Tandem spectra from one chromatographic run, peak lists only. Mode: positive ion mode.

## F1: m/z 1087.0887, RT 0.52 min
120.086 <4>
166.089 <15>
922.007 <100>
923.013 <20>

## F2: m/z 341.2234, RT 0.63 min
84.085 <13>
86.099 <6>
110.075 <100>
111.078 <11>
112.091 <6>
120.083 <13>
129.105 <22>
175.146 <6>
183.154 <9>
185.129 <22>
191.115 <7>
209.097 <7>
215.140 <18>
229.155 <13>
235.109 <6>
236.176 <11>
244.165 <7>
253.165 <9>
254.168 <6>
263.180 <11>
274.212 <13>
276.168 <18>
280.167 <36>
284.193 <7>
297.189 <8>
309.136 <6>
315.203 <7>
341.226 <7>

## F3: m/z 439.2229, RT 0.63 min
110.074 <25>
129.106 <19>
136.078 <12>
141.105 <13>
143.120 <51>
169.099 <8>
171.114 <15>
182.082 <11>
199.108 <17>
203.101 <10>
213.088 <10>
215.140 <100>
221.104 <15>
227.103 <17>
230.112 <11>
235.118 <10>
239.115 <11>
244.164 <12>
249.100 <12>
267.108 <21>
352.196 <12>
354.171 <71>
354.673 <19>
356.145 <21>
378.141 <17>
396.151 <19>
424.149 <23>
426.229 <10>

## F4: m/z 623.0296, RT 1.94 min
102.057 <8>
124.000 <8>
250.911 <10>
257.936 <9>
269.950 <6>
270.922 <8>
290.046 <7>
310.021 <11>
311.003 <8>
312.943 <7>
349.967 <12>
352.823 <8>
353.154 <8>
380.114 <7>
394.010 <7>
408.786 <6>
459.429 <13>
469.748 <9>
475.998 <16>
476.889 <9>
477.988 <17>
478.059 <7>
478.173 <6>
540.009 <65>
558.018 <20>
560.063 <7>
618.980 <9>
623.031 <100>

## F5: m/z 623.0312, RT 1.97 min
185.043 <26>
187.054 <15>
229.954 <14>
230.955 <21>
282.156 <20>
290.001 <16>
309.948 <18>
331.950 <22>
340.905 <20>
352.942 <15>
370.069 <25>
386.151 <14>
393.979 <31>
415.973 <49>
433.064 <15>
435.969 <15>
457.979 <22>
466.867 <14>
475.984 <26>
478.997 <19>
479.026 <17>
489.887 <15>
505.002 <14>
523.898 <15>
538.002 <16>
540.006 <67>
566.862 <14>
623.035 <100>

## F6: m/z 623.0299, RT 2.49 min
175.122 <19>
189.965 <12>
225.040 <15>
241.080 <14>
242.115 <23>
267.942 <17>
270.970 <14>
291.931 <18>
300.120 <26>
329.948 <17>
331.951 <16>
332.939 <17>
415.982 <32>
440.303 <19>
475.990 <39>
477.979 <36>
478.080 <13>
478.994 <14>
480.103 <18>
480.971 <12>
529.680 <23>
540.000 <100>
558.028 <25>
602.027 <13>
623.037 <87>

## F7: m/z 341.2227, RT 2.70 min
109.072 <14>
110.075 <100>
111.068 <12>
111.095 <8>
113.077 <13>
120.084 <10>
132.107 <7>
137.078 <8>
145.973 <7>
150.064 <9>
153.076 <8>
181.992 <10>
183.150 <8>
186.126 <9>
195.117 <8>
201.124 <8>
209.142 <9>
214.087 <7>
241.122 <8>
253.097 <8>
253.158 <10>
263.176 <8>
267.175 <8>
276.168 <17>
280.161 <8>
280.190 <7>
296.169 <8>
301.125 <7>

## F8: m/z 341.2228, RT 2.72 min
84.084 <6>
93.048 <7>
110.074 <100>
111.077 <8>
114.129 <5>
129.107 <10>
155.093 <8>
157.140 <5>
185.131 <17>
191.120 <7>
195.088 <5>
209.132 <7>
212.142 <8>
228.205 <6>
235.108 <7>
236.174 <10>
252.171 <5>
254.182 <6>
256.199 <4>
270.191 <5>
274.211 <14>
276.166 <15>
278.123 <6>
280.166 <30>
315.204 <10>
319.716 <5>
320.220 <5>
332.714 <11>

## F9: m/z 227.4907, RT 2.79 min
81.047 <23>
84.084 <32>
85.087 <7>
86.101 <11>
93.048 <12>
96.083 <8>
110.075 <100>
111.081 <18>
114.105 <9>
123.059 <9>
127.100 <7>
127.124 <7>
131.974 <8>
136.109 <8>
139.041 <7>
143.124 <9>
145.103 <7>
148.010 <7>
153.072 <9>
156.115 <9>
162.078 <7>
177.124 <8>
184.122 <10>
185.129 <25>
191.117 <7>
212.144 <7>
216.162 <8>
220.128 <8>

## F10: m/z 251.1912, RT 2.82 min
84.052 <6>
84.085 <100>
86.101 <8>
98.997 <5>
110.072 <6>
111.083 <6>
112.044 <6>
112.088 <8>
112.114 <5>
120.087 <6>
129.104 <26>
130.091 <13>
136.084 <5>
147.122 <6>
158.098 <5>
163.124 <6>
164.071 <7>
176.080 <5>
183.089 <5>
183.176 <5>
195.147 <5>
197.165 <15>
206.080 <5>
207.084 <6>
241.130 <10>
242.132 <6>
242.184 <5>
243.173 <7>

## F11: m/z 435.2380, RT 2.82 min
102.061 <20>
113.073 <16>
129.066 <15>
140.074 <36>
168.066 <28>
173.092 <22>
185.096 <20>
197.132 <23>
201.087 <25>
202.088 <16>
203.103 <100>
215.134 <15>
230.113 <17>
231.098 <63>
232.101 <15>
243.132 <19>
244.170 <52>
249.157 <25>
276.148 <19>
284.130 <14>
302.134 <19>
313.187 <16>
314.161 <14>
323.172 <18>
325.183 <22>
341.199 <22>
358.210 <37>
396.218 <44>

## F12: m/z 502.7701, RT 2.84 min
102.057 <18>
129.066 <24>
129.105 <20>
143.122 <19>
187.072 <21>
189.124 <60>
195.080 <18>
212.107 <16>
230.114 <15>
240.136 <32>
241.137 <23>
243.134 <22>
244.093 <58>
244.137 <18>
255.110 <31>
261.150 <17>
299.169 <21>
302.677 <18>
344.192 <18>
351.163 <21>
358.188 <18>
369.179 <32>
372.156 <18>
399.705 <41>
408.708 <17>
444.236 <16>
474.228 <15>
500.272 <100>

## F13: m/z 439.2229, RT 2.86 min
86.100 <20>
110.074 <32>
120.085 <22>
129.107 <50>
131.085 <19>
136.079 <47>
141.103 <25>
143.121 <60>
147.114 <28>
156.075 <17>
166.089 <26>
169.100 <33>
183.113 <17>
199.112 <19>
215.140 <100>
227.103 <64>
249.099 <19>
267.107 <27>
352.194 <27>
354.172 <68>
354.674 <20>
356.143 <28>
356.215 <19>
373.178 <18>
378.141 <22>
396.154 <43>
424.140 <38>
426.250 <20>

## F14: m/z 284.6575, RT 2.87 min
84.105 <9>
98.065 <12>
102.059 <24>
107.066 <10>
110.077 <16>
120.083 <38>
124.088 <50>
131.079 <10>
158.094 <13>
174.101 <9>
175.119 <12>
181.113 <14>
190.098 <18>
208.108 <34>
209.101 <17>
209.121 <12>
218.094 <10>
218.113 <9>
235.118 <53>
237.098 <14>
245.106 <15>
253.129 <26>
263.087 <9>
263.114 <75>
264.096 <28>
277.131 <11>
281.123 <100>
282.119 <15>

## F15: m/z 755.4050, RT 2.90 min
111.107 <12>
155.082 <19>
186.084 <14>
214.119 <27>
230.113 <100>
242.150 <14>
268.167 <18>
313.181 <30>
314.178 <13>
325.149 <16>
327.203 <24>
343.196 <58>
370.262 <13>
385.224 <19>
398.240 <42>
410.239 <14>
413.216 <47>
439.236 <29>
475.199 <13>
498.295 <37>
509.281 <36>
526.299 <79>
527.294 <21>
590.255 <14>
752.337 <15>
753.349 <13>
753.391 <18>
755.404 <94>

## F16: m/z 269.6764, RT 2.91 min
84.085 <9>
86.105 <12>
93.049 <9>
104.045 <6>
110.074 <100>
111.080 <9>
112.090 <10>
115.091 <8>
120.086 <16>
123.062 <9>
129.104 <12>
136.078 <19>
138.067 <8>
140.084 <11>
155.099 <10>
158.138 <6>
166.093 <10>
183.089 <10>
183.152 <13>
206.077 <6>
217.113 <7>
218.098 <9>
225.171 <35>
226.863 <7>
229.157 <9>
235.123 <7>
236.117 <8>
252.144 <13>

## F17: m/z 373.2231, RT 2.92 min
84.085 <40>
86.101 <31>
98.097 <13>
110.076 <23>
113.074 <20>
120.082 <29>
129.104 <100>
130.108 <17>
132.103 <13>
136.073 <19>
141.102 <22>
143.121 <15>
147.115 <14>
156.105 <14>
173.130 <38>
185.127 <15>
186.124 <37>
197.102 <14>
201.124 <38>
213.135 <13>
215.140 <17>
223.122 <16>
229.158 <27>
240.132 <52>
242.187 <14>
260.200 <24>
371.232 <14>
373.221 <26>

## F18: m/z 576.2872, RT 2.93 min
110.075 <26>
126.095 <4>
129.067 <4>
129.104 <7>
147.114 <9>
173.129 <4>
215.144 <7>
216.139 <4>
228.130 <5>
229.095 <4>
234.145 <11>
313.148 <6>
316.112 <8>
320.173 <10>
321.180 <14>
322.186 <5>
348.166 <52>
349.165 <9>
367.182 <4>
371.157 <4>
455.762 <4>
457.247 <5>
459.203 <4>
471.238 <6>
491.272 <4>
574.258 <4>
574.707 <4>
576.285 <100>

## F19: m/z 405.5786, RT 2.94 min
86.103 <24>
110.071 <16>
112.088 <15>
120.083 <39>
129.105 <100>
136.076 <52>
141.105 <17>
144.122 <18>
155.092 <18>
155.121 <21>
157.109 <17>
183.114 <14>
197.171 <19>
201.125 <17>
224.106 <14>
225.168 <17>
226.120 <14>
240.135 <15>
255.111 <29>
261.055 <14>
266.155 <17>
293.130 <21>
358.180 <14>
366.169 <15>
383.205 <19>
386.173 <18>
395.219 <27>
395.715 <23>

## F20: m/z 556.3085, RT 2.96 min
86.099 <11>
101.077 <11>
110.071 <11>
113.069 <10>
120.083 <10>
130.090 <11>
130.106 <8>
136.082 <17>
141.102 <9>
147.115 <11>
157.066 <9>
163.059 <8>
166.106 <10>
173.091 <10>
186.126 <14>
195.097 <10>
201.123 <12>
214.119 <63>
215.137 <9>
227.099 <16>
230.113 <100>
231.099 <9>
240.094 <9>
262.102 <13>
297.154 <10>
421.933 <8>
435.752 <9>
520.266 <13>

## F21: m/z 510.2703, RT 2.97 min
84.046 <21>
86.100 <19>
110.075 <76>
116.075 <100>
129.104 <41>
136.078 <34>
161.075 <18>
172.108 <25>
173.093 <20>
175.109 <47>
189.085 <16>
203.071 <17>
203.101 <29>
203.139 <18>
204.106 <18>
215.138 <78>
243.133 <17>
251.152 <25>
256.132 <17>
258.149 <17>
259.077 <26>
267.111 <23>
278.117 <24>
439.163 <22>
454.233 <21>
455.253 <26>
492.760 <17>
507.736 <27>

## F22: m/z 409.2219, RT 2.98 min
118.089 <16>
120.082 <20>
129.104 <39>
132.105 <13>
136.076 <45>
145.098 <54>
147.113 <15>
159.093 <24>
165.054 <24>
169.137 <16>
170.061 <52>
182.084 <23>
183.117 <14>
185.058 <16>
190.069 <13>
197.127 <27>
201.124 <100>
202.130 <16>
226.124 <14>
229.120 <17>
230.148 <13>
231.173 <13>
251.106 <24>
255.106 <13>
294.143 <13>
358.189 <16>
386.177 <47>
387.181 <14>

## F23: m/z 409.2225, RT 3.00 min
84.047 <7>
84.085 <11>
86.100 <9>
101.074 <9>
118.090 <7>
129.105 <19>
132.082 <7>
132.104 <6>
136.077 <28>
138.092 <7>
141.105 <9>
145.098 <20>
156.103 <9>
159.093 <9>
166.089 <9>
170.060 <7>
183.115 <14>
195.082 <7>
201.123 <100>
212.106 <7>
215.138 <6>
258.148 <6>
265.098 <6>
269.124 <7>
272.135 <11>
358.180 <9>
369.152 <7>
386.175 <21>

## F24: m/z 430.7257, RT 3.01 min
118.089 <5>
120.082 <5>
129.107 <10>
141.103 <6>
143.118 <5>
156.099 <4>
173.129 <8>
183.111 <12>
184.095 <4>
187.106 <6>
197.130 <4>
201.088 <8>
201.124 <100>
202.125 <15>
203.136 <6>
215.138 <16>
229.121 <11>
229.155 <11>
243.135 <9>
303.189 <6>
312.128 <5>
315.677 <8>
316.169 <5>
352.206 <5>
363.189 <9>
383.166 <9>
400.199 <6>
401.211 <4>

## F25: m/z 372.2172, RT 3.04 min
84.084 <26>
86.100 <35>
112.093 <13>
115.094 <18>
120.083 <38>
129.069 <17>
129.105 <100>
132.103 <21>
136.076 <29>
157.133 <14>
169.095 <21>
173.128 <72>
186.124 <26>
197.129 <31>
201.126 <24>
213.085 <13>
215.135 <19>
223.155 <16>
229.154 <23>
230.155 <13>
255.105 <13>
269.165 <16>
271.181 <13>
272.131 <22>
280.128 <16>
297.158 <19>
298.178 <13>
322.185 <15>

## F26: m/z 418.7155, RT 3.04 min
86.101 <36>
101.076 <17>
110.073 <19>
112.090 <20>
113.077 <18>
120.083 <27>
129.102 <43>
132.105 <21>
136.077 <38>
143.121 <48>
155.084 <18>
159.079 <31>
165.058 <20>
171.077 <19>
183.116 <21>
187.108 <26>
187.146 <100>
188.146 <25>
201.125 <50>
215.138 <31>
216.135 <17>
217.082 <22>
240.131 <16>
252.115 <17>
257.159 <18>
269.128 <18>
284.118 <24>
372.192 <19>

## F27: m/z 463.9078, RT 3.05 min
86.101 <18>
102.058 <19>
110.075 <29>
120.081 <38>
129.104 <76>
136.078 <17>
174.088 <27>
185.058 <23>
201.128 <24>
202.083 <32>
203.104 <19>
215.139 <100>
216.097 <30>
216.131 <20>
227.107 <19>
233.152 <17>
243.132 <17>
245.090 <26>
263.140 <17>
265.151 <37>
267.108 <20>
297.165 <17>
331.139 <18>
352.194 <18>
354.171 <32>
354.671 <16>
454.240 <29>
461.249 <20>

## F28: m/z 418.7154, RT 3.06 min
84.092 <12>
86.098 <12>
112.094 <11>
120.082 <26>
129.102 <15>
132.104 <25>
136.079 <10>
142.123 <16>
143.121 <13>
150.062 <10>
159.090 <12>
171.080 <10>
173.131 <9>
187.072 <9>
187.145 <100>
188.149 <13>
201.120 <15>
214.090 <9>
215.104 <10>
215.139 <12>
216.131 <10>
217.087 <10>
226.154 <9>
229.120 <11>
231.126 <14>
236.141 <12>
262.154 <9>
301.151 <10>

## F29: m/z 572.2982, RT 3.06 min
129.104 <33>
187.108 <33>
201.122 <18>
203.102 <41>
214.118 <21>
229.153 <100>
231.097 <49>
310.138 <18>
313.191 <32>
314.171 <17>
337.687 <35>
338.191 <21>
387.225 <23>
407.189 <18>
440.229 <18>
442.229 <44>
443.242 <21>
450.718 <20>
456.202 <20>
456.248 <21>
464.719 <41>
465.219 <18>
479.229 <21>
489.753 <18>
498.758 <20>
507.264 <76>
569.376 <21>
572.306 <35>

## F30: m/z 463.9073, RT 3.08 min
110.073 <67>
120.082 <23>
129.104 <30>
136.077 <16>
159.114 <20>
173.128 <33>
174.090 <23>
186.120 <19>
187.143 <18>
190.098 <15>
201.123 <32>
202.085 <30>
211.106 <16>
215.138 <100>
216.099 <22>
228.132 <18>
231.100 <19>
235.106 <20>
243.132 <20>
244.093 <17>
263.141 <27>
267.109 <21>
314.110 <15>
332.128 <17>
349.148 <17>
352.197 <17>
354.168 <42>
454.237 <27>

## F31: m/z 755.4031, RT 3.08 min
200.106 <18>
201.120 <12>
214.119 <27>
230.115 <100>
249.119 <12>
299.205 <16>
313.185 <16>
325.156 <15>
327.201 <19>
342.172 <12>
343.194 <86>
344.194 <13>
368.193 <13>
370.243 <14>
378.178 <11>
385.216 <23>
398.241 <23>
413.213 <37>
427.233 <25>
438.234 <28>
481.274 <26>
498.303 <45>
499.302 <19>
509.269 <20>
515.241 <23>
526.296 <97>
527.301 <24>
755.412 <43>

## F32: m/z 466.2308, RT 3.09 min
84.049 <16>
102.057 <15>
110.073 <100>
112.090 <15>
115.052 <15>
120.084 <78>
129.105 <25>
136.075 <24>
139.051 <25>
157.061 <16>
160.092 <19>
167.048 <26>
171.119 <17>
172.077 <19>
183.111 <16>
185.099 <17>
201.120 <21>
207.112 <18>
215.138 <67>
216.100 <20>
226.080 <18>
227.100 <31>
235.140 <26>
244.090 <15>
253.168 <29>
287.100 <16>
396.142 <29>
454.238 <27>

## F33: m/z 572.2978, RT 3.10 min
115.088 <15>
129.106 <33>
183.152 <17>
187.109 <15>
201.122 <15>
203.102 <100>
204.106 <16>
216.135 <19>
229.157 <43>
231.099 <51>
313.183 <17>
344.189 <20>
416.196 <39>
416.694 <30>
424.227 <24>
442.225 <53>
447.207 <16>
450.715 <20>
451.219 <15>
455.716 <25>
456.207 <35>
456.702 <18>
464.722 <53>
465.224 <26>
507.267 <29>
507.768 <29>
543.274 <30>
570.381 <15>

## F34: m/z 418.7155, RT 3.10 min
86.101 <10>
101.071 <11>
110.073 <12>
120.083 <16>
129.106 <15>
132.105 <11>
136.079 <7>
141.067 <10>
142.124 <9>
143.119 <17>
172.071 <14>
175.116 <7>
187.073 <6>
187.146 <100>
188.147 <19>
189.124 <7>
201.122 <12>
215.137 <16>
229.116 <8>
229.157 <7>
240.132 <7>
251.115 <7>
296.214 <7>
301.112 <11>
305.161 <8>
322.186 <9>
328.190 <6>
395.166 <7>

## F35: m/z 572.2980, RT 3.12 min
129.104 <49>
183.153 <27>
185.091 <22>
187.109 <47>
203.104 <78>
216.134 <39>
229.154 <32>
230.115 <33>
231.098 <92>
240.135 <26>
274.139 <25>
313.186 <48>
337.691 <46>
387.223 <27>
416.194 <46>
424.224 <25>
442.225 <100>
447.200 <23>
455.718 <44>
456.203 <41>
456.709 <38>
464.720 <75>
465.225 <28>
507.260 <76>
507.758 <32>
543.277 <52>
544.285 <32>
572.295 <44>

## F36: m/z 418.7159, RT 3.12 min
86.098 <9>
110.073 <7>
129.103 <8>
130.091 <6>
132.106 <6>
142.124 <14>
143.120 <10>
159.077 <5>
159.091 <5>
166.084 <5>
171.110 <12>
183.116 <6>
187.075 <10>
187.108 <5>
187.145 <100>
188.149 <10>
197.128 <10>
199.071 <6>
201.125 <11>
215.139 <10>
231.172 <6>
244.130 <5>
249.130 <8>
251.116 <7>
269.124 <7>
284.088 <5>
322.190 <10>
348.128 <5>

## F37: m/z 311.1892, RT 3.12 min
84.048 <7>
84.085 <13>
86.101 <27>
110.074 <51>
111.074 <10>
120.084 <12>
129.105 <15>
130.071 <7>
130.090 <7>
132.103 <10>
136.082 <14>
157.136 <26>
162.102 <26>
166.065 <22>
181.108 <12>
182.107 <6>
207.124 <26>
208.128 <7>
209.106 <25>
217.111 <10>
219.090 <9>
227.109 <14>
235.117 <100>
236.121 <15>
237.098 <7>
304.185 <6>
306.161 <7>
307.160 <7>

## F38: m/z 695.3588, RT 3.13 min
110.073 <8>
215.136 <19>
216.099 <5>
217.146 <5>
230.112 <6>
244.088 <5>
319.184 <5>
351.174 <5>
357.180 <6>
378.163 <5>
389.200 <7>
415.281 <6>
426.219 <8>
436.190 <6>
437.191 <11>
451.219 <5>
455.276 <5>
481.216 <17>
506.225 <6>
508.215 <5>
535.600 <5>
613.328 <5>
671.281 <5>
672.837 <5>
692.352 <17>
693.373 <5>
693.853 <8>
695.358 <100>

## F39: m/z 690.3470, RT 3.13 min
129.105 <8>
136.078 <7>
157.098 <13>
167.084 <7>
185.092 <24>
185.130 <24>
189.085 <8>
201.123 <5>
215.137 <8>
231.097 <7>
251.108 <12>
252.105 <5>
256.130 <8>
256.166 <13>
258.143 <7>
268.126 <12>
286.139 <15>
342.130 <5>
387.216 <6>
399.168 <10>
417.184 <11>
435.189 <100>
436.193 <20>
437.211 <8>
470.213 <6>
506.227 <26>
507.226 <7>
690.348 <21>

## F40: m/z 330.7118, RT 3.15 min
86.101 <55>
112.089 <40>
120.085 <62>
136.075 <82>
149.060 <34>
161.120 <41>
174.135 <54>
183.112 <24>
183.149 <25>
185.167 <21>
191.135 <21>
197.100 <20>
201.128 <22>
209.124 <24>
215.081 <33>
232.139 <27>
234.175 <60>
263.134 <40>
267.080 <20>
268.172 <39>
269.116 <22>
269.181 <34>
270.179 <22>
272.140 <24>
284.222 <30>
285.203 <100>
286.145 <26>
286.211 <23>

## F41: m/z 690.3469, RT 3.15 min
120.082 <9>
157.137 <10>
167.079 <6>
169.098 <7>
185.097 <10>
185.129 <11>
230.072 <6>
233.093 <7>
243.138 <6>
251.106 <26>
252.108 <7>
256.130 <9>
268.133 <17>
286.139 <11>
339.166 <9>
353.216 <6>
357.177 <8>
387.221 <17>
399.164 <8>
417.177 <17>
435.191 <100>
436.192 <16>
437.183 <7>
474.253 <7>
506.225 <25>
541.299 <7>
688.393 <13>
690.349 <10>

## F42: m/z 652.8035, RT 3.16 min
85.091 <8>
129.110 <7>
185.092 <8>
197.128 <7>
201.127 <7>
212.154 <8>
215.142 <9>
227.064 <7>
229.123 <10>
258.122 <9>
263.130 <7>
280.109 <7>
343.191 <10>
355.156 <8>
383.235 <8>
391.181 <7>
447.256 <7>
506.232 <7>
531.262 <9>
544.279 <9>
557.250 <7>
588.281 <7>
622.319 <8>
628.700 <7>
650.296 <17>
650.390 <11>
651.282 <13>
652.803 <100>

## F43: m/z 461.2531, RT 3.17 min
86.099 <26>
104.055 <32>
110.075 <38>
118.089 <26>
120.081 <25>
129.105 <39>
136.077 <36>
148.078 <23>
165.055 <26>
173.128 <25>
187.112 <23>
187.143 <29>
201.123 <100>
203.100 <29>
213.156 <24>
215.136 <62>
217.083 <22>
222.094 <29>
228.137 <31>
229.121 <68>
240.137 <25>
244.137 <20>
267.119 <27>
314.676 <32>
345.217 <22>
357.221 <29>
404.236 <26>
458.306 <52>

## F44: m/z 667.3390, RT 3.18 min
129.104 <7>
136.078 <6>
183.151 <6>
201.086 <9>
201.127 <10>
213.087 <26>
215.139 <7>
229.157 <8>
230.114 <100>
231.118 <28>
240.133 <6>
294.136 <6>
297.155 <39>
323.204 <7>
325.150 <59>
343.198 <14>
392.176 <6>
392.220 <7>
393.183 <6>
417.219 <9>
438.237 <15>
503.251 <6>
529.255 <7>
542.943 <6>
545.021 <6>
571.624 <6>
664.331 <11>
665.821 <6>

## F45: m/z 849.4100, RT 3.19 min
213.088 <5>
230.122 <4>
266.138 <4>
272.163 <4>
279.093 <4>
348.167 <14>
349.163 <3>
354.178 <4>
387.180 <3>
408.161 <3>
411.259 <3>
455.225 <3>
463.226 <3>
487.210 <3>
502.246 <22>
503.249 <6>
507.322 <3>
545.233 <3>
560.241 <4>
577.268 <3>
588.295 <3>
639.310 <7>
807.993 <10>
809.004 <3>
831.407 <5>
832.408 <4>
847.454 <4>
849.407 <100>

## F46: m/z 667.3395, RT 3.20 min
110.074 <12>
115.087 <9>
133.071 <8>
136.079 <6>
167.132 <5>
182.081 <7>
201.123 <9>
213.088 <11>
215.140 <6>
229.158 <6>
230.115 <100>
231.117 <21>
232.112 <6>
263.110 <5>
264.142 <5>
267.115 <6>
297.154 <43>
325.150 <42>
326.147 <9>
343.195 <6>
373.130 <5>
389.184 <8>
438.237 <11>
469.229 <6>
513.189 <5>
545.015 <5>
664.334 <13>
665.379 <8>

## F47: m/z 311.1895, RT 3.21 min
83.065 <7>
84.086 <5>
86.100 <27>
110.074 <95>
111.079 <7>
120.083 <9>
129.104 <12>
136.088 <10>
138.069 <12>
157.135 <30>
162.104 <23>
163.104 <9>
166.062 <41>
167.066 <7>
181.110 <26>
203.138 <5>
207.125 <29>
208.129 <7>
209.105 <38>
217.109 <7>
219.086 <7>
227.115 <5>
235.119 <100>
236.121 <10>
270.193 <5>
304.175 <7>
306.156 <9>
307.158 <5>

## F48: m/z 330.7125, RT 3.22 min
112.090 <37>
115.091 <37>
120.083 <43>
121.085 <12>
129.103 <63>
130.072 <12>
136.079 <58>
140.082 <12>
157.112 <50>
173.129 <18>
174.138 <26>
183.147 <12>
197.108 <14>
208.148 <17>
226.154 <13>
229.156 <15>
232.139 <30>
234.178 <21>
239.113 <13>
245.109 <21>
245.135 <13>
251.150 <12>
257.091 <17>
263.136 <19>
268.174 <22>
270.186 <14>
285.201 <100>
286.204 <19>

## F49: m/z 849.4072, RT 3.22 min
110.076 <3>
251.122 <4>
251.153 <3>
290.171 <4>
320.173 <5>
344.134 <3>
348.164 <11>
357.176 <3>
394.153 <3>
432.700 <3>
458.183 <3>
502.250 <25>
503.261 <7>
532.242 <3>
541.204 <4>
560.242 <9>
561.239 <3>
561.273 <3>
657.285 <3>
661.287 <4>
695.652 <3>
718.310 <4>
798.970 <3>
807.992 <12>
832.410 <3>
846.527 <3>
847.419 <3>
849.410 <100>

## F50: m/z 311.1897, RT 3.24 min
84.085 <12>
86.100 <19>
110.074 <100>
111.078 <8>
120.083 <16>
129.104 <29>
136.083 <15>
138.070 <12>
155.083 <5>
157.135 <27>
162.104 <22>
166.062 <24>
181.109 <26>
182.114 <9>
183.153 <5>
189.116 <8>
201.123 <5>
207.124 <23>
209.104 <44>
217.109 <6>
235.119 <97>
236.123 <13>
237.100 <5>
238.156 <5>
266.157 <5>
292.170 <6>
304.175 <6>
306.154 <14>

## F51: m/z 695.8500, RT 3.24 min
215.140 <52>
217.118 <25>
229.116 <23>
244.095 <52>
271.177 <21>
299.143 <19>
323.212 <24>
340.149 <21>
357.175 <49>
366.134 <32>
370.243 <19>
438.231 <27>
497.232 <19>
514.258 <66>
533.290 <18>
574.324 <27>
596.319 <18>
613.339 <23>
621.332 <19>
674.350 <41>
674.859 <30>
685.375 <18>
688.344 <18>
692.346 <23>
692.869 <20>
693.324 <22>
693.353 <21>
695.850 <100>

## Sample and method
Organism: Homo sapiens
MS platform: maXis
Preparation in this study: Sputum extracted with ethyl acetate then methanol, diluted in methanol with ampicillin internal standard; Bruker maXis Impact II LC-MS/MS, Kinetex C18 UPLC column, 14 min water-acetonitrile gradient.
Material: sputum
Method: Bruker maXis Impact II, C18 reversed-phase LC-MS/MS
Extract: ethyl acetate and methanol
Clinical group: cystic fibrosis
Title: Longitudinal CF Sputum Samples
Tags: Cystic Fibrosis
